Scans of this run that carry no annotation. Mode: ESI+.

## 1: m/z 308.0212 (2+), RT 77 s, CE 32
LARGE [33-100%]: 180.0003	189.0050	212.0084 | MEDIUM [8-33%]: 129.0193	135.0025	144.0083	147.0288	147.9927	149.9893	156.9980	167.0100	181.9977	203.0046	212.5111 | SMALL [0-8%]: 93.3613	124.9979	248.9906	253.6143

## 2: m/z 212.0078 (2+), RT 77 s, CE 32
LARGE [33-100%]: 125.0002	134.0049	135.0022	144.0076	147.9917	156.9973	158.9951	179.9999 | MEDIUM [8-33%]: 74.0604	92.9920	101.9972	140.9866	149.9903	170.9959	181.9977	189.0056	230.9821	248.9948

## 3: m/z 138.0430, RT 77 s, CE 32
LARGE [33-100%]: 68.9972	95.0449	96.0447	111.0081	111.0387	120.0387 | MEDIUM [8-33%]: 110.0349

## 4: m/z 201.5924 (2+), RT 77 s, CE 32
LARGE [33-100%]: 56.0498	110.0714	156.0772 | MEDIUM [8-33%]: 58.0653	84.0444	128.0709	136.0761	184.1331	299.1145	301.1292	319.1393 | SMALL [0-8%]: 107.0488	156.1020	157.0801	159.0141	166.0612	228.1135	273.1340

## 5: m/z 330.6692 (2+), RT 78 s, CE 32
LARGE [33-100%]: 72.0809	87.0553	88.0394	129.1024	209.0921	240.1341	373.1728 | MEDIUM [8-33%]: 84.0809	167.0818	172.0719	226.1189	239.1506	262.1398	270.1274	313.6432	372.1877	390.1989	556.2710

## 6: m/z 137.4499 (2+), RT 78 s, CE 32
LARGE [33-100%]: 94.0399	110.0349	119.0351

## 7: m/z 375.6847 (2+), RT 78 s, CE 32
LARGE [33-100%]: 60.0447	84.0446	84.0809	106.0501	193.0820 | MEDIUM [8-33%]: 101.0713	129.1027	157.0607	175.0719	216.0982	244.1301	270.6422	343.1992	349.1630	357.6739	358.1680	366.6786	558.2832

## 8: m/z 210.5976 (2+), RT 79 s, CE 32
LARGE [33-100%]: 74.0600	110.0714	156.0771 | MEDIUM [8-33%]: 56.0499	58.0657	84.0448	301.1308	319.1411 | SMALL [0-8%]: 70.3601	129.0184	136.0761	144.9983	156.0478	175.0232	228.1126	273.1360	302.1286	360.2972

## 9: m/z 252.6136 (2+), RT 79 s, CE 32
LARGE [33-100%]: 84.0445	130.0501	195.0879 | MEDIUM [8-33%]: 88.0394	102.0551	107.0492	110.0715	122.0715	136.0759	167.0928	178.0608	224.0919	340.1397	358.1512 | SMALL [0-8%]: 85.0290	150.0662	196.0901	375.1783

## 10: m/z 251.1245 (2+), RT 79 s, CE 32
LARGE [33-100%]: 70.0653	116.0707 | MEDIUM [8-33%]: 88.0394	136.0758	233.0152	255.1083	272.1355	386.1780	387.1639 | SMALL [0-8%]: 72.0809	158.9782	176.9890	194.0860	213.0890	215.0070	269.0383	315.1776	358.1849

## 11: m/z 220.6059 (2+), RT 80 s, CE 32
LARGE [33-100%]: 110.0718 | MEDIUM [8-33%]: 156.0773	197.6031	220.6063	257.1393 | SMALL [0-8%]: 83.0609	84.0445	93.0448	104.1078	111.0745	120.0816	132.9593	174.1140	198.1064	201.9545	212.1200	285.1355	303.1457

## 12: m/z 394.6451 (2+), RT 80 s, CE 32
LARGE [33-100%]: 60.0448	84.0447	110.0717	129.1029	161.9607	345.6578 | MEDIUM [8-33%]: 84.0812	89.9402	102.0553	105.9349	107.9508	145.9666	171.0767	175.1194	304.1622	336.6521	346.1561	631.2665

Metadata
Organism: Homo sapiens
MS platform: Thermo Q Exactive HF-X Orbitrap
Study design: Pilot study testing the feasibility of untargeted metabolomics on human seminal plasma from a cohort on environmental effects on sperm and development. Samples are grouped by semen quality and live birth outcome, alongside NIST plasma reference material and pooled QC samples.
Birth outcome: Live birth
Material: seminal plasma
Clinical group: low semen quality
Run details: seminal quality: LSQ
Data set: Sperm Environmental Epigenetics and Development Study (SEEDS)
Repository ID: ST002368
